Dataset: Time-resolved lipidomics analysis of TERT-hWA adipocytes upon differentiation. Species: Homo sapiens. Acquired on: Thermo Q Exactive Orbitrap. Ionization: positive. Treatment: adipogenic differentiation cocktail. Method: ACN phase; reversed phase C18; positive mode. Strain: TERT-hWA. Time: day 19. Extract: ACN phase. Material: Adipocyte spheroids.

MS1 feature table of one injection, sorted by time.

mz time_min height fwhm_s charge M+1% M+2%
538.8006 22.93 5.4e4 104 - - -
262.0507 22.93 4.2e4 27 - - -
368.2925 22.97 5.8e4 72 - - -
286.1653 22.97 5.1e4 13 - - -
291.1937 22.97 4.7e4 159 - - -
833.2434 23.01 4.6e4 24 - - -
803.5445 23.01 4.6e4 32 - - -
281.2110 23.01 3.8e4 24 - - -
538.1643 23.06 5.5e4 85 - - -
357.2040 23.06 5.0e4 104 - - -
252.0507 23.06 4.4e4 35 - - -
334.2953 23.10 5.1e4 72 - - -
283.9733 23.10 4.4e4 59 - - -
601.4719 23.15 5.1e4 16 - - -
322.2233 23.15 4.8e4 24 - - -
272.2226 23.19 6.6e4 838 - - -
301.1635 23.19 5.3e4 88 - - -
258.2070 23.19 5.1e4 40 - - -
326.2544 23.19 4.6e4 40 - - -
631.8091 23.19 4.1e4 11 - - -
613.1842 23.24 5.1e4 181 - - -
555.1776 23.24 4.2e4 24 - - -
641.8389 23.28 9.2e4 890 - - -
329.1946 23.28 4.3e4 53 - - -
562.5208 23.32 6.0e4 130 - - -
845.8006 23.32 5.1e4 69 - - -
665.4615 23.32 4.3e4 43 - - -
352.2339 23.37 4.9e4 45 - - -
375.2142 23.37 4.7e4 21 - - -
448.3510 23.41 5.8e4 82 - - -
392.2289 23.41 4.9e4 40 - - -
628.1940 23.41 4.8e4 40 - - -
752.7918 23.46 6.7e4 851 - - -
830.8094 23.46 4.6e4 13 - - -
616.8168 23.50 1.1e5 882 - - -
833.2434 23.50 4.9e4 11 - - -
311.2949 23.50 4.7e4 14 - - -
298.2460 23.55 5.7e4 263 - - -
635.8807 23.55 5.4e4 16 - - -
606.7883 23.55 4.8e4 24 - - -
371.8852 23.55 4.7e4 35 - - -
400.2976 23.55 4.7e4 32 - - -
478.9278 23.55 4.6e4 45 - - -
328.2485 23.64 5.0e4 21 - - -
555.4663 23.64 4.1e4 16 - - -
295.9428 23.68 5.5e4 35 - - -
344.0352 23.68 5.3e4 186 - - -
316.2123 23.73 4.8e4 56 - - -
441.2109 23.73 4.7e4 74 - - -
252.0508 23.73 4.6e4 58 - - -
563.3708 23.73 4.6e4 37 - - -
257.1750 23.77 4.3e4 40 - - -
267.2321 23.81 5.7e4 130 - - -
329.2305 23.81 5.5e4 32 - - -
330.2642 23.86 5.7e4 48 - - -
289.1777 23.86 5.5e4 51 - - -
344.1860 23.86 5.3e4 16 - - -
268.1993 23.86 5.2e4 29 - - -
377.2690 23.86 5.0e4 98 - - -
279.1940 23.86 4.4e4 32 - - -
355.1734 23.90 5.2e4 61 - - -
307.3043 23.90 4.6e4 58 - - -
363.3112 23.90 4.2e4 27 - - -
268.1548 23.95 4.7e4 21 - - -
448.3510 23.99 5.1e4 90 - - -
680.8673 24.03 4.6e4 42 - - -
304.2124 24.03 4.5e4 125 - - -
359.8594 24.03 3.9e4 16 - - -
305.2456 24.08 8.2e4 643 - - -
709.8263 24.08 8.1e4 877 - - -
672.5265 24.08 5.6e4 191 - - -
402.3585 24.08 5.3e4 825 - - -
538.1462 24.08 5.0e4 18 - - -
777.8137 24.12 7.1e4 805 - - -
322.2229 24.12 5.1e4 24 - - -
353.1942 24.12 5.0e4 19 - - -
409.2722 24.12 4.8e4 32 - - -
283.1756 24.17 6.3e4 250 - - -
439.8726 24.17 6.2e4 136 - - -
635.8804 24.17 4.9e4 42 - - -
431.9181 24.21 1.2e5 914 - - -
339.1782 24.21 5.3e4 24 - - -
407.2798 24.21 5.2e4 50 - - -
322.2957 24.21 4.6e4 61 - - -
286.1653 24.21 3.9e4 24 - - -
463.1316 24.26 5.7e4 120 - - -
353.2304 24.26 5.2e4 66 - - -
628.1940 24.26 5.1e4 80 - - -
464.2938 24.30 6.4e4 159 - - -
315.1500 24.30 6.0e4 279 - - -
328.2487 24.30 5.6e4 69 - - -
456.2305 24.30 5.2e4 133 - - -
585.4767 24.30 4.7e4 16 - - -
803.5443 24.30 4.4e4 24 - - -
297.2793 24.34 5.6e4 56 - - -
300.1139 24.34 5.1e4 117 - - -
514.8765 24.34 5.0e4 19 - - -
421.8891 24.34 4.9e4 27 - - -
334.2953 24.34 4.7e4 29 - - -
257.2115 24.34 4.1e4 53 - - -
